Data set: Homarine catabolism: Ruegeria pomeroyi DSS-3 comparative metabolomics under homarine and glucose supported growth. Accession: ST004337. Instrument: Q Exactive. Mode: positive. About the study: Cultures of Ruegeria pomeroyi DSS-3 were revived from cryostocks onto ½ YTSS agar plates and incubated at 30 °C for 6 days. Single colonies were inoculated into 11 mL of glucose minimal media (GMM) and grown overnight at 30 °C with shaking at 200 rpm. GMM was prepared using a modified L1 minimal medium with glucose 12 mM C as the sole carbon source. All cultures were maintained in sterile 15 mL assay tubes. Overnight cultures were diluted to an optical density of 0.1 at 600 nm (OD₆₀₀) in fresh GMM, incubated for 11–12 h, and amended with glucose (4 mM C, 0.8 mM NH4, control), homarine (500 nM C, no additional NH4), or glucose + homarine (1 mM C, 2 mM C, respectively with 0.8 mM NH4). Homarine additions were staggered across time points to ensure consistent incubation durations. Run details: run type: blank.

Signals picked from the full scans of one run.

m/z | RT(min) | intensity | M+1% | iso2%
152.082 | 3.61 | 2.7e5 | - | -
125.071 | 3.61 | 2.4e5 | - | -
108.056 | 3.61 | 2.4e5 | - | -
86.061 | 3.61 | 2.2e5 | - | -
84.056 | 3.61 | 2.1e5 | - | -
156.077 | 3.61 | 2.1e5 | - | -
113.071 | 3.61 | 2.1e5 | - | -
99.056 | 3.61 | 2.0e5 | - | -
138.066 | 3.61 | 1.9e5 | - | -
117.066 | 3.61 | 1.8e5 | - | -
85.077 | 3.61 | 1.8e5 | - | -
114.067 | 3.61 | 1.8e5 | - | -
139.097 | 3.61 | 1.7e5 | - | -
128.082 | 3.61 | 1.7e5 | - | -
170.081 | 3.67 | 1.3e6 | - | -
86.061 | 3.71 | 1.8e5 | - | -
152.071 | 3.71 | 1.8e5 | - | -
147.931 | 3.72 | 2.0e5 | - | -
118.065 | 3.74 | 3.1e5 | - | -
118.065 | 3.82 | 3.4e5 | - | -
188.958 | 3.83 | 1.4e6 | 4 | 93
178.123 | 3.83 | 2.5e5 | - | -
149.931 | 3.83 | 2.1e5 | - | -
98.072 | 3.88 | 1.2e6 | - | -
73.077 | 3.88 | 7.1e5 | - | -
101.071 | 3.88 | 5.0e5 | - | -
118.065 | 3.88 | 3.6e5 | - | -
112.087 | 3.88 | 3.6e5 | - | -
140.082 | 3.88 | 2.4e5 | - | -
97.077 | 3.88 | 2.1e5 | - | -
102.067 | 3.88 | 1.9e5 | - | -
110.072 | 3.88 | 1.7e5 | - | -
114.092 | 3.96 | 2.2e5 | - | -
98.072 | 3.97 | 1.1e6 | - | -
73.077 | 3.97 | 6.0e5 | - | -
112.087 | 3.97 | 4.1e5 | - | -
101.071 | 3.97 | 4.0e5 | - | -
97.077 | 3.97 | 2.7e5 | - | -
110.072 | 3.97 | 2.7e5 | - | -
140.082 | 3.97 | 2.3e5 | - | -
137.082 | 3.97 | 1.9e5 | - | -
124.087 | 3.97 | 1.7e5 | - | -
61.040 | 4.05 | 2.1e5 | - | -
130.159 | 4.13 | 3.1e6 | 0 | -
144.175 | 4.13 | 4.9e5 | 9 | -
131.163 | 4.13 | 2.6e5 | - | -
181.127 | 4.15 | 1.3e6 | 8 | -
164.101 | 4.15 | 3.6e5 | 9 | -
98.072 | 4.32 | 3.6e5 | - | -
73.077 | 4.32 | 2.0e5 | - | -
88.076 | 4.35 | 1.7e5 | - | -
118.065 | 4.45 | 3.3e5 | - | -
88.076 | 4.57 | 9.7e5 | 4 | -
114.092 | 4.61 | 2.2e5 | - | -
61.040 | 4.64 | 1.8e5 | - | -
383.153 | 4.65 | 2.6e5 | 19 | 5
98.072 | 4.73 | 4.0e5 | - | -
73.077 | 4.73 | 3.2e5 | - | -
101.071 | 4.73 | 2.2e5 | - | -
118.065 | 4.80 | 3.3e5 | - | -
166.080 | 4.88 | 1.4e6 | 10 | -
134.118 | 4.90 | 3.2e5 | - | -
118.065 | 4.91 | 3.5e5 | - | -
144.138 | 4.97 | 4.5e5 | - | -
118.065 | 5.44 | 3.2e5 | - | -
97.077 | 5.45 | 2.2e5 | - | -
110.072 | 5.45 | 1.8e5 | - | -
98.072 | 5.47 | 8.9e5 | - | -
73.077 | 5.47 | 6.2e5 | - | -
101.071 | 5.47 | 3.5e5 | - | -
112.087 | 5.47 | 3.1e5 | - | -
118.065 | 5.53 | 3.5e5 | - | -
143.083 | 5.58 | 3.5e5 | - | -
97.084 | 5.63 | 2.0e5 | - | -
98.072 | 5.70 | 1.4e6 | - | -
73.077 | 5.70 | 7.4e5 | - | -
101.071 | 5.70 | 5.8e5 | - | -
112.087 | 5.70 | 4.6e5 | - | -
97.076 | 5.70 | 2.2e5 | - | -
89.071 | 5.70 | 1.9e5 | - | -
102.067 | 5.70 | 1.8e5 | - | -
110.072 | 5.70 | 1.7e5 | - | -
147.092 | 5.72 | 2.0e5 | - | -
97.084 | 5.73 | 4.0e5 | - | -
174.137 | 5.75 | 3.2e5 | 12 | -
178.159 | 5.75 | 2.4e5 | - | -
128.131 | 5.78 | 1.8e5 | - | -
97.084 | 5.80 | 5.2e5 | - | -
95.024 | 5.84 | 1.9e5 | - | -
136.112 | 5.87 | 5.3e5 | 13 | -
122.097 | 5.89 | 3.4e6 | - | -
83.061 | 5.89 | 3.3e6 | 5 | -
97.084 | 5.90 | 8.2e5 | - | -
150.128 | 5.90 | 3.5e5 | 11 | -
62.061 | 5.92 | 1.9e5 | - | -
161.107 | 5.95 | 1.9e5 | - | -
277.199 | 5.97 | 1.8e5 | - | -
61.040 | 5.98 | 2.0e5 | - | -
199.127 | 6.03 | 3.5e6 | - | -
261.121 | 6.03 | 1.9e5 | - | -
100.076 | 6.03 | 1.8e5 | - | -
200.134 | 6.05 | 1.1e6 | 13 | -
98.091 | 6.05 | 3.5e5 | - | -
123.100 | 6.05 | 3.1e5 | - | -
141.074 | 6.06 | 1.2e8 | 4 | 2
142.080 | 6.06 | 3.6e7 | 8 | 1
138.055 | 6.06 | 2.4e5 | - | -
140.068 | 6.09 | 5.3e5 | - | -
97.084 | 6.12 | 1.1e6 | - | -
118.065 | 6.12 | 3.9e5 | - | -
123.092 | 6.12 | 2.0e5 | - | -
92.037 | 6.17 | 1.2e6 | - | -
276.196 | 6.22 | 8.1e5 | - | -
86.061 | 6.22 | 2.2e5 | - | -
61.040 | 6.31 | 3.3e5 | - | -
114.092 | 6.31 | 2.4e5 | - | -
85.077 | 6.54 | 2.7e5 | - | -
98.072 | 6.83 | 3.8e6 | - | -
101.071 | 6.83 | 2.8e6 | - | -
73.077 | 6.83 | 2.8e6 | - | -
141.074 | 6.83 | 1.4e6 | 6 | 6
112.087 | 6.83 | 1.1e6 | - | -
97.076 | 6.83 | 7.7e5 | - | -
102.067 | 6.83 | 7.6e5 | - | -
110.072 | 6.83 | 6.0e5 | - | -
140.082 | 6.83 | 6.0e5 | - | -
142.080 | 6.83 | 4.4e5 | 18 | -
117.066 | 6.83 | 4.3e5 | - | -
89.071 | 6.83 | 3.8e5 | - | -
124.087 | 6.83 | 3.7e5 | - | -
137.082 | 6.83 | 3.4e5 | - | -
75.056 | 6.83 | 3.0e5 | - | -
115.087 | 6.83 | 3.0e5 | - | -
84.056 | 6.83 | 2.9e5 | - | -
87.056 | 6.83 | 2.8e5 | - | -
85.077 | 6.83 | 2.8e5 | - | -
128.082 | 6.83 | 2.7e5 | - | -
126.066 | 6.83 | 2.6e5 | - | -
114.066 | 6.83 | 2.4e5 | - | -
113.071 | 6.83 | 2.4e5 | - | -
145.097 | 6.83 | 2.4e5 | - | -
151.098 | 6.83 | 2.3e5 | - | -
99.056 | 6.83 | 2.2e5 | - | -
99.067 | 6.83 | 2.2e5 | - | -
122.071 | 6.83 | 2.0e5 | - | -
156.077 | 6.83 | 1.9e5 | - | -
103.087 | 6.83 | 1.9e5 | - | -
139.097 | 6.83 | 1.8e5 | - | -
87.092 | 6.83 | 1.8e5 | - | -
125.082 | 6.83 | 1.8e5 | - | -
100.051 | 6.83 | 1.8e5 | - | -
199.127 | 6.83 | 1.7e5 | - | -
141.074 | 6.99 | 2.9e6 | 5 | 2
98.072 | 6.99 | 2.7e6 | - | -
112.087 | 6.99 | 1.3e6 | - | -
101.071 | 6.99 | 1.2e6 | - | -
97.076 | 6.99 | 9.8e5 | - | -
142.080 | 6.99 | 9.2e5 | 8 | -
73.077 | 6.99 | 9.1e5 | - | -
140.082 | 6.99 | 7.9e5 | - | -
110.072 | 6.99 | 7.8e5 | - | -
137.082 | 6.99 | 6.3e5 | - | -
124.087 | 6.99 | 4.9e5 | - | -
122.071 | 6.99 | 4.4e5 | - | -
154.097 | 6.99 | 4.2e5 | - | -
126.066 | 6.99 | 3.7e5 | - | -
151.098 | 6.99 | 3.6e5 | - | -
155.093 | 6.99 | 3.6e5 | - | -
136.087 | 6.99 | 3.3e5 | - | -
117.066 | 6.99 | 3.1e5 | - | -
102.067 | 6.99 | 2.8e5 | - | -
170.092 | 6.99 | 2.7e5 | - | -
99.067 | 6.99 | 2.7e5 | - | -
113.071 | 6.99 | 2.7e5 | - | -
84.056 | 6.99 | 2.6e5 | - | -
128.082 | 6.99 | 2.6e5 | - | -
125.082 | 6.99 | 2.6e5 | - | -
123.067 | 6.99 | 2.6e5 | - | -
99.056 | 6.99 | 2.5e5 | - | -
169.108 | 6.99 | 2.5e5 | - | -
114.066 | 6.99 | 2.4e5 | - | -
115.087 | 6.99 | 2.3e5 | - | -
156.077 | 6.99 | 2.2e5 | - | -
152.082 | 6.99 | 2.1e5 | - | -
139.097 | 6.99 | 2.1e5 | - | -
145.097 | 6.99 | 2.0e5 | - | -
85.077 | 6.99 | 2.0e5 | - | -
131.082 | 6.99 | 1.9e5 | - | -
125.071 | 6.99 | 1.9e5 | - | -
149.082 | 6.99 | 1.9e5 | - | -
138.066 | 6.99 | 1.8e5 | - | -
126.103 | 6.99 | 1.8e5 | - | -
111.056 | 6.99 | 1.7e5 | - | -
89.071 | 6.99 | 1.7e5 | - | -
90.092 | 7.02 | 5.7e5 | 5 | -
196.116 | 7.21 | 2.4e5 | - | -
197.122 | 7.22 | 1.6e6 | - | -
138.088 | 7.24 | 3.3e5 | 11 | -
84.127 | 7.30 | 2.6e5 | - | -
118.052 | 7.30 | 1.9e5 | - | -
